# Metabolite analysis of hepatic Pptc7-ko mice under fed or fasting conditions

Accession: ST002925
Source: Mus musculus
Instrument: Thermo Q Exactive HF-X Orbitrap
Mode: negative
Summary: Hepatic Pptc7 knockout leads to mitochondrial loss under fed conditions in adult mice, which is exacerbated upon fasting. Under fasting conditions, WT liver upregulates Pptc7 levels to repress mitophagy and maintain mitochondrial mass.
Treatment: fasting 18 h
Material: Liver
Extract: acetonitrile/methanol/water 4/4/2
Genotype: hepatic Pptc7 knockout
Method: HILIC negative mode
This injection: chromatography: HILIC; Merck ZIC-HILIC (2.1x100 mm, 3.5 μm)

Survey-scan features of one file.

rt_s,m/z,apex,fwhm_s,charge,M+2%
566,140.984,5.8e5,2,-,-
567,112.985,1.8e6,20,-,-
567,128.071,1.2e6,3,-,-
568,116.024,1.8e6,4,-,-
568,99.008,8.8e5,5,-,-
568,269.076,8.3e5,5,-,-
568,145.061,7.3e5,6,-,-
568,124.006,1.3e6,2,-,-
568,135.970,8.9e5,17,-,-
568,166.017,7.4e5,2,-,-
570,130.086,1.7e6,17,-,-
570,128.071,1.7e6,4,1,-
570,167.931,1.4e6,23,-,-
570,119.946,8.6e5,26,-,-
571,99.008,8.7e5,9,-,-
572,145.013,1.5e6,22,1,-
573,120.037,1.1e6,12,-,-
574,105.018,6.1e5,15,-,-
575,173.093,5.9e5,5,-,-
575,216.099,3.4e6,5,1,-
575,175.072,6.1e5,5,-,-
576,140.908,1.7e6,14,1,-
576,141.127,6.9e5,12,-,-
577,173.056,2.4e6,5,-,-
577,141.048,6.1e5,12,-,-
578,141.123,9.1e5,10,-,-
579,140.986,7.7e5,8,-,-
579,254.961,6.9e5,46,-,-
581,292.946,1.5e6,22,-,-
581,370.869,1.3e6,16,-,-
581,408.091,5.8e5,4,1,-
581,147.079,5.5e5,15,-,-
581,196.072,3.2e6,7,-,-
581,242.034,1.9e6,5,1,4
582,102.055,1.1e6,2,-,-
583,84.950,1.3e6,5,-,-
583,376.119,8.1e5,5,1,-
583,140.985,6.3e5,7,-,-
585,187.097,5.6e5,7,-,-
586,99.008,1.3e6,15,-,-
